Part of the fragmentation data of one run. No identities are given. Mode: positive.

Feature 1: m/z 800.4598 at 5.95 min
Vs (above 50% of base peak) | 197.118 225.113 357.278 409.342
S (20-50%) | 514.245
M (5-20%) | 129.102 183.102 198.120 226.116 358.284 410.342 493.317 511.322 614.332

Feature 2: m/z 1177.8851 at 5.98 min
Vs (above 50% of base peak) | 357.278
S (20-50%) | 358.282
M (5-20%) | 339.267 375.288 785.593
W (below 5%) | 183.102 359.286 376.293 786.596

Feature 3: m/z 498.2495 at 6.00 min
Vs (above 50% of base peak) | 225.113
S (20-50%) | 184.087
M (5-20%) | 226.117
W (below 5%) | 183.080 185.089 197.119 224.106

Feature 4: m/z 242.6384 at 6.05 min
Vs (above 50% of base peak) | 197.118
M (5-20%) | 196.112 198.122 211.134
W (below 5%) | 162.055 163.062 182.095 183.102 212.141

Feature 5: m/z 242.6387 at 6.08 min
Vs (above 50% of base peak) | 197.118
S (20-50%) | 198.120
M (5-20%) | 163.061 182.094 196.112 211.133
W (below 5%) | 99.061 118.062 133.053 154.074 162.056 195.101 196.902 212.136

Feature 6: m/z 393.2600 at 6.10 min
Vs (above 50% of base peak) | 183.101 393.259
S (20-50%) | 110.073
M (5-20%) | 131.090 133.047 154.127 156.078 157.084 179.081 184.106 186.053 197.121 209.121 314.201

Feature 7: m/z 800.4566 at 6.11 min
Vs (above 50% of base peak) | 197.117 779.489 797.503
S (20-50%) | 225.112 505.353 506.355 761.480 762.484 780.496 798.503
M (5-20%) | 487.341 488.346 778.489 796.506

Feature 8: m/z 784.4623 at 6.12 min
Vs (above 50% of base peak) | 183.102 316.223
S (20-50%) | 197.118
M (5-20%) | 129.103 182.097 184.105 209.116 318.234 493.310
W (below 5%) | 317.213 477.327 492.234 494.319 495.329

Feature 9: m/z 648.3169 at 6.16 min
Vs (above 50% of base peak) | 648.317
S (20-50%) | 347.150 361.165
M (5-20%) | 315.160 348.152 362.170
W (below 5%) | 209.080 346.140 363.171 588.295 589.304 602.316 616.291 633.299

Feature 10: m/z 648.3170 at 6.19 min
Vs (above 50% of base peak) | 335.218 339.250 648.315
S (20-50%) | 333.202 336.221 337.102 337.235 347.153 361.165
M (5-20%) | 197.117 334.206 338.106 338.237 348.159

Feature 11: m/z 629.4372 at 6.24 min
Vs (above 50% of base peak) | 333.202
S (20-50%) | 317.208 319.223
M (5-20%) | 183.104 301.213 320.253 334.207 335.189 353.197
W (below 5%) | 320.221 330.203 331.207 337.103 354.200

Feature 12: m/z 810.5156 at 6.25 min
Vs (above 50% of base peak) | 211.134
S (20-50%) | 498.285
M (5-20%) | 197.118 210.127 212.137 497.277 499.288
W (below 5%) | 183.101 496.272 808.494

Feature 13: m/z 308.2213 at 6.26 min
Vs (above 50% of base peak) | 164.107 192.137
M (5-20%) | 164.137 165.111 193.141 262.215 290.209 293.208
W (below 5%) | 93.072 122.059 178.123 201.124 244.206 291.215

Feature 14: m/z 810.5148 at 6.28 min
Vs (above 50% of base peak) | 211.134
S (20-50%) | 197.118 498.285
M (5-20%) | 210.128 212.136 497.280 499.290
W (below 5%) | 183.103 196.111 198.120 277.220 496.265 807.484 808.471

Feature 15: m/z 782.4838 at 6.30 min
Vs (above 50% of base peak) | 197.118
S (20-50%) | 470.254
M (5-20%) | 196.111 198.120 469.246 471.258 762.430
W (below 5%) | 183.102 391.250 473.323 489.285 493.316 746.461 779.488

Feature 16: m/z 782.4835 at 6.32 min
Vs (above 50% of base peak) | 197.118
S (20-50%) | 470.255
M (5-20%) | 183.103 196.112 198.121 471.260
W (below 5%) | 468.241 469.253 473.327 491.337 493.315 746.462 762.436

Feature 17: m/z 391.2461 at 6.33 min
Vs (above 50% of base peak) | 197.119
S (20-50%) | 391.243
M (5-20%) | 156.088 175.146 182.095 183.101 196.112 198.121 199.101 222.153 277.213 309.221 389.250
W (below 5%) | 117.068

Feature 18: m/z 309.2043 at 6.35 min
Vs (above 50% of base peak) | 193.122
S (20-50%) | 194.126
M (5-20%) | 111.046 123.045
W (below 5%) | 107.054 123.079 131.081 145.065 151.082 160.094 177.131 179.102 180.111 258.856

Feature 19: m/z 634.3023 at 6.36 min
Vs (above 50% of base peak) | 347.149
S (20-50%) | 301.143 348.151
M (5-20%) | 556.269 557.279 574.276
W (below 5%) | 183.105 300.137 302.148 333.135 346.146 575.274 602.278 634.301

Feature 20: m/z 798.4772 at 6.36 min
Vs (above 50% of base peak) | 183.102 197.118
S (20-50%) | 568.327 640.346 780.430
M (5-20%) | 198.121 209.118 485.243 486.248 493.317 538.517 641.351 781.445 796.501

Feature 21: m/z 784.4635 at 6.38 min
Vs (above 50% of base peak) | 197.117 309.207 598.337
S (20-50%) | 183.102 291.197 310.211 367.213
M (5-20%) | 151.075 175.077 184.104 209.120 211.132 580.329 599.342

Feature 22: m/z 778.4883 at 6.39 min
Vs (above 50% of base peak) | 778.487
S (20-50%) | 197.117 333.242
M (5-20%) | 209.117 211.134 334.248 468.239 488.299 503.363 590.358 606.379 607.382 760.466 776.465

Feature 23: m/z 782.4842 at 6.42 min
Vs (above 50% of base peak) | 197.118
S (20-50%) | 470.254
M (5-20%) | 196.111 198.122 471.256
W (below 5%) | 183.102 367.213 469.247

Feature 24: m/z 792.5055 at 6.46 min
Vs (above 50% of base peak) | 792.505
S (20-50%) | 505.352
M (5-20%) | 506.354 520.264 662.367 774.489
W (below 5%) | 183.099 197.118 351.220 405.262 487.336 495.310 496.284 778.488

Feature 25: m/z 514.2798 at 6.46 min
Vs (above 50% of base peak) | 197.119 211.096 211.133
M (5-20%) | 183.102 184.090 198.124 210.092 212.098 212.136 225.118 514.282
W (below 5%) | 210.128 213.140 319.226

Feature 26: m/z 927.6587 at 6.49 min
Vs (above 50% of base peak) | 335.188 353.199
S (20-50%) | 354.203 595.401
M (5-20%) | 317.178 336.193 371.209 596.406 613.414 614.414 631.424 632.426
W (below 5%) | 318.183 372.214

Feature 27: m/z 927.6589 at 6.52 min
Vs (above 50% of base peak) | 335.189 353.200
S (20-50%) | 595.404
M (5-20%) | 317.177 336.191 354.200 371.210 596.409 613.415 614.415 631.422 632.426
W (below 5%) | 318.186 372.212

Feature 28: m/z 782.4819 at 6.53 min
Vs (above 50% of base peak) | 197.118
S (20-50%) | 470.255
M (5-20%) | 196.112 198.121 469.246 471.257 473.326 491.337 493.316 746.462
W (below 5%) | 209.118 379.215 747.466 764.439

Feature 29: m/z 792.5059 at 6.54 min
Vs (above 50% of base peak) | 792.506
S (20-50%) | 211.134 505.354
M (5-20%) | 197.119 487.269 498.281 506.354 507.355 590.341 774.495 790.488
W (below 5%) | 491.332 497.279 499.288

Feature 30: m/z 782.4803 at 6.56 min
Vs (above 50% of base peak) | 197.118
S (20-50%) | 470.254
M (5-20%) | 196.112 198.122 469.247 471.256 493.317
W (below 5%) | 209.118 379.211 473.327 491.339 494.320 746.458 764.443

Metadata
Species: Mus musculus
Instrument: impact
Study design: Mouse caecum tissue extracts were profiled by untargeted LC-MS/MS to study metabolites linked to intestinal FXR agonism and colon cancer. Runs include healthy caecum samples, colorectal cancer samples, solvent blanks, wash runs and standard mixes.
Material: caecum tissue
Method: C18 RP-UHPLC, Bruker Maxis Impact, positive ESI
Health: healthy
Extract: methanol-water (1:1)
Data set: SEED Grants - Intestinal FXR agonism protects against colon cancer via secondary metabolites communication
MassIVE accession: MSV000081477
